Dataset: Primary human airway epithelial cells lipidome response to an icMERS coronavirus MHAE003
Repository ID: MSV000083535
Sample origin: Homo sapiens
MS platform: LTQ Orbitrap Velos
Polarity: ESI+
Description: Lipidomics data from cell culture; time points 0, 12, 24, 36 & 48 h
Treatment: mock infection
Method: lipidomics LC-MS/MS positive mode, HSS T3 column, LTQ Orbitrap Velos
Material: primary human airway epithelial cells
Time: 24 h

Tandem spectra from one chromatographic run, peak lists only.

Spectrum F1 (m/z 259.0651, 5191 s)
162.1615, 100%; 241.2522, 67%; 185.1971, 54%; 200.2185, 45%; 198.2299, 37%; 217.1421, 35%; 199.2058, 34%; 242.2739, 32%; 216.0955, 15%; 163.0417, 12%; 188.2212, 10%; 215.2666, 9%; 197.2065, 9%; 144.0649, 8%; 214.1974, 7%; 98.0052, 7%; 157.0266, 5%; 137.1743, 4%; 132.1687, 4%; 126.1479, 3%

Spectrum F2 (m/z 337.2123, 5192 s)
319.3412, 100%; 279.1980, 21%; 320.3659, 18%; 265.3137, 11%; 280.1950, 11%; 275.3319, 9%; 179.0835, 7%; 293.7072, 7%; 249.2974, 6%; 269.1635, 6%; 278.2742, 6%; 294.8313, 5%; 257.3126, 5%; 240.0579, 5%; 180.0958, 4%; 231.2841, 4%; 143.1270, 3%; 123.0912, 3%; 267.3005, 3%; 175.1999, 3%

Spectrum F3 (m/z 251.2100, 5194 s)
154.1588, 100%; 233.2849, 50%; 194.2230, 35%; 179.2290, 26%; 124.1094, 22%; 191.2206, 16%; 193.1865, 10%; 180.2317, 10%; 195.2058, 6%; 175.2083, 5%; 133.1597, 5%; 137.0877, 3%; 138.1530, 3%; 178.1409, 3%; 209.1762, 3%; 192.2042, 3%

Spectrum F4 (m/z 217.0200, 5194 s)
217.0177, 100%; 155.0700, 7%; 158.9474, 5%; 173.0809, 3%; 157.9346, 3%; 158.0126, 2%; 189.0907, 1%; 111.0443, 1%; 157.0972, 1%; 114.0910, 1%; 199.0975, 1%; 98.9749, 1%; 174.1479, 1%; 180.1740, 1%; 175.1130, 1%; 161.0957, 1%; 115.9251, 1%; 174.9707, 1%; 143.0693, 1%; 198.1835, 1%; 125.0593, 1%; 189.0534, 1%; 175.9848, 1%; 171.1164, 1%; 159.1159, 1%; 189.1309, 1%

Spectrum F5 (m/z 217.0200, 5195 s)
157.1598, 100%; 199.1666, 69%; 158.0899, 35%; 175.1461, 31%; 176.1422, 29%; 173.2156, 26%; 115.1328, 13%; 103.0639, 9%; 125.1408, 7%; 161.0421, 7%; 145.1924, 5%; 184.1701, 5%; 85.1153, 4%; 144.0375, 4%

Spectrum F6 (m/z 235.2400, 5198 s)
118.1306, 100%; 178.2151, 24%; 193.0729, 20%; 217.2613, 15%; 175.1553, 10%

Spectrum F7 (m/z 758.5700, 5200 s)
184.1574, 100%; 503.3269, 94%; 281.1844, 79%; 429.2713, 52%; 741.1282, 35%; 341.2565, 19%; 741.9030, 14%; 699.8604, 14%; 700.6808, 14%; 673.4371, 10%; 740.2839, 9%; 504.3863, 7%; 618.0238, 6%; 674.4750, 6%; 282.0609, 6%; 430.3525, 5%; 699.0221, 5%; 184.9823, 5%; 415.3839, 5%; 355.2756, 5%; 364.4139, 4%; 519.4021, 4%; 722.9841, 4%; 723.9618, 4%; 722.2194, 4%; 670.1517, 4%; 501.8140, 3%; 494.6002, 3%; 616.2661, 3%

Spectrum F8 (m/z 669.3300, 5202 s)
552.7675, 100%; 651.8182, 27%; 611.0284, 24%; 551.0256, 22%; 652.6005, 21%; 609.7161, 15%; 651.0067, 9%; 311.3867, 7%; 584.3865, 7%; 553.5976, 6%; 535.0080, 5%; 538.9008, 4%; 608.8765, 4%; 436.2519, 4%; 611.9473, 3%; 340.1549, 3%; 523.9686, 3%

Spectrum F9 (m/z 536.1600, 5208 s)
519.2491, 100%; 503.2877, 34%; 281.2014, 20%; 476.9963, 4%; 517.6909, 4%

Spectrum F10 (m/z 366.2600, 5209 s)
349.4312, 100%; 306.3170, 56%; 324.2673, 42%; 281.2216, 32%; 269.0381, 27%; 347.6633, 24%; 309.3432, 23%; 250.3161, 19%; 325.3206, 17%; 166.0750, 16%; 330.6736, 14%; 337.1807, 14%; 156.1835, 12%; 305.0443, 11%; 262.3214, 11%; 303.3491, 11%; 223.2207, 10%; 235.9547, 10%; 254.2585, 9%; 252.1496, 8%; 204.2319, 7%

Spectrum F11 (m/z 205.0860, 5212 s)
163.1431, 100%; 149.1658, 65%; 148.1425, 61%; 187.1696, 50%; 188.1838, 46%; 104.8939, 27%; 135.1231, 25%; 164.0732, 19%; 99.1251, 9%; 109.1461, 8%; 169.2047, 6%; 124.0113, 5%; 123.0626, 4%; 79.0370, 3%

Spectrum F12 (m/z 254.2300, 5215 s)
237.2581, 100%; 138.1579, 90%; 178.1926, 48%; 194.1828, 29%; 140.1615, 28%; 212.2614, 25%; 180.2177, 19%; 211.1506, 15%; 210.2466, 11%; 238.2662, 10%; 198.1449, 10%; 169.1593, 9%; 224.1800, 6%; 183.1188, 5%; 183.9739, 3%

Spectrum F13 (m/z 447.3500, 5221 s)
289.3081, 100%; 431.3038, 68%; 307.2997, 38%; 387.1835, 11%; 149.0425, 7%; 438.9449, 7%; 290.1787, 7%; 411.4897, 6%; 363.3251, 6%; 432.7744, 5%; 308.0775, 5%; 343.1057, 5%; 403.4473, 4%; 362.2880, 4%; 303.6671, 4%; 412.7628, 3%

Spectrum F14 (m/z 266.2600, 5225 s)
180.2216, 100%; 209.2155, 72%; 167.1943, 60%; 194.2264, 56%; 166.1767, 53%; 154.1828, 23%; 140.1478, 13%; 181.2259, 7%; 195.1031, 6%; 208.2583, 5%; 113.1412, 5%; 168.1890, 4%; 207.1239, 4%; 222.1560, 4%

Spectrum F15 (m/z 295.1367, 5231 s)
277.3371, 100%; 237.1100, 20%; 141.1472, 8%; 267.3042, 6%; 276.3033, 5%; 253.2856, 4%; 199.0218, 4%; 193.2172, 3%

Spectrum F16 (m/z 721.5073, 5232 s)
703.9320, 100%; 184.1191, 58%; 703.1429, 53%; 661.9342, 42%; 597.7159, 41%; 595.4480, 40%; 704.7319, 40%; 636.5730, 32%; 677.7240, 29%; 663.6659, 29%; 580.8925, 29%; 661.0931, 26%; 633.5332, 24%; 637.4395, 22%; 635.5951, 18%; 685.5817, 18%; 664.7048, 15%; 457.3114, 15%; 639.3076, 14%; 538.1537, 13%; 679.6989, 12%; 705.7284, 12%; 469.4376, 11%; 465.7439, 10%; 647.7964, 10%; 394.0514, 10%; 598.4727, 10%; 658.7615, 9%; 686.1957, 9%; 608.2300, 9%; 675.7291, 8%; 606.9020, 8%; 547.6256, 8%; 591.5454, 8%; 659.6249, 8%; 507.5099, 8%

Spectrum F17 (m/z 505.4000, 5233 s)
487.4834, 100%; 447.3944, 41%; 445.3625, 30%; 283.1846, 26%; 488.5980, 22%; 497.0937, 19%; 403.3690, 18%; 420.2701, 13%; 421.2607, 13%; 463.4456, 12%; 469.3922, 11%; 461.2287, 10%; 446.3866, 10%; 387.3483, 10%; 389.3149, 10%; 489.3517, 8%; 431.3078, 7%; 462.5377, 7%; 281.2050, 7%; 448.4494, 7%; 423.9700, 6%; 311.3723, 6%; 304.3042, 6%; 419.3445, 6%; 465.0346, 6%; 429.3619, 5%; 417.3387, 5%; 407.3854, 5%; 378.1408, 5%; 386.4687, 5%; 341.2885, 5%; 282.2268, 4%; 374.2886, 4%; 367.7195, 4%; 405.6562, 4%; 322.3024, 4%

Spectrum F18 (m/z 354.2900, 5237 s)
103.1118, 100%; 175.1388, 73%; 337.3427, 53%

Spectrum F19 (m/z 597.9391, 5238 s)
580.6489, 100%; 579.6380, 83%; 581.6763, 80%; 513.2970, 62%; 537.6439, 43%; 538.5441, 37%; 539.4214, 37%; 540.3653, 23%; 568.9204, 21%; 425.4655, 18%; 562.6015, 18%; 553.5894, 15%; 516.7159, 15%; 453.3906, 14%; 371.4118, 13%; 527.5200, 13%; 493.7249, 12%; 482.0056, 12%; 535.7129, 11%; 265.3341, 11%; 341.3535, 10%; 339.3117, 10%; 521.6562, 10%; 478.4222, 10%; 525.5645, 9%; 486.5431, 9%; 526.5243, 9%; 534.5795, 9%; 458.2441, 9%; 416.0378, 8%; 354.8433, 8%; 554.5609, 7%; 475.7052, 7%; 396.4258, 7%; 536.6752, 7%; 511.5070, 7%

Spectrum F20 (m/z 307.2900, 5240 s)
138.1319, 100%; 153.1670, 60%; 221.2650, 26%; 236.2406, 22%; 178.8795, 18%; 210.2332, 16%; 291.7194, 14%; 123.0683, 11%; 197.2466, 11%; 205.1569, 6%; 138.9528, 6%; 167.2000, 6%; 149.1795, 5%; 210.9470, 5%; 152.1459, 5%; 169.2151, 5%; 103.1004, 4%; 131.8945, 4%; 208.2084, 4%; 258.2553, 4%

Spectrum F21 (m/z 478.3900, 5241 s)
419.8524, 100%; 322.9144, 30%; 360.8387, 29%; 418.8556, 27%; 304.9038, 15%; 437.8646, 5%; 359.8434, 5%; 263.9015, 4%

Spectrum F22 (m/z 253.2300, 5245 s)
235.2767, 100%; 196.2164, 85%; 236.2447, 54%; 139.1420, 19%; 178.2067, 16%; 211.1930, 14%; 141.1760, 14%; 140.1536, 11%; 195.1682, 11%; 193.1941, 4%

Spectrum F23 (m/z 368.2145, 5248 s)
132.1354, 100%; 351.3516, 5%; 132.8573, 3%; 310.3118, 3%

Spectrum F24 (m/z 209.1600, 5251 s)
191.1151, 100%; 149.0663, 58%; 167.1195, 34%; 152.1546, 14%; 192.1808, 12%; 190.1347, 4%; 135.1203, 3%

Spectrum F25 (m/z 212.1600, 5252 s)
139.1754, 100%; 195.2273, 48%; 167.1728, 36%; 126.9597, 26%; 184.2266, 22%; 137.1123, 20%; 141.1085, 14%; 96.0612, 12%; 155.9144, 10%; 142.1805, 8%; 123.8564, 7%; 179.2143, 6%; 184.9596, 5%; 168.1959, 5%; 134.0314, 4%; 156.8596, 4%

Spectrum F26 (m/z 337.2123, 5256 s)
319.3813, 100%; 277.3027, 28%; 279.2446, 23%; 320.0741, 13%; 295.2722, 9%; 252.8940, 8%; 280.3008, 8%; 281.2844, 7%; 179.0563, 6%; 255.0702, 5%; 249.9263, 5%; 181.1947, 5%; 220.2600, 5%; 219.2635, 5%; 328.9753, 5%; 177.2015, 4%; 320.7300, 4%; 183.2271, 4%; 290.8339, 4%; 137.0385, 4%; 110.9171, 3%; 268.1371, 3%; 209.2626, 3%

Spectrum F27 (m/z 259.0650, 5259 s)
242.2837, 100%; 229.2852, 70%; 202.2562, 63%; 217.2502, 48%; 215.1215, 35%; 175.2038, 30%; 242.9251, 21%; 157.1820, 20%; 186.0446, 19%; 151.9090, 18%; 231.2229, 17%; 213.2022, 13%; 162.9887, 11%; 104.1018, 10%; 127.8459, 10%; 180.0667, 10%; 255.1411, 10%; 171.8433, 9%; 230.1351, 9%; 239.2914, 9%; 145.0367, 9%; 158.1928, 8%; 138.9685, 7%; 167.1903, 6%; 223.2148, 6%; 132.0930, 6%

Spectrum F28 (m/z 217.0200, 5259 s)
217.0179, 100%; 158.9474, 6%; 155.0703, 5%; 173.0806, 4%; 157.9347, 3%; 158.0127, 2%; 189.0908, 1%; 175.1113, 1%; 157.0966, 1%; 114.0916, 1%; 175.9851, 1%; 111.0440, 1%; 156.1021, 1%; 98.9749, 1%; 174.9711, 1%; 112.0753, 1%; 161.0604, 1%; 95.0854, 1%; 180.1743, 1%; 199.0969, 1%

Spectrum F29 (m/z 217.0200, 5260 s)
158.1498, 100%; 175.8383, 82%; 200.2125, 42%; 159.0992, 22%; 176.8181, 17%; 129.1505, 16%; 140.1503, 16%; 133.1143, 13%; 164.1361, 10%; 138.1537, 7%; 134.1582, 6%

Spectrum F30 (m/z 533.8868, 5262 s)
475.0341, 100%; 415.9479, 78%; 474.0831, 58%; 434.0589, 14%; 473.3548, 10%; 516.6165, 9%; 515.6770, 9%; 476.0462, 8%; 491.0358, 8%; 492.1377, 6%; 431.9676, 5%; 493.0378, 4%
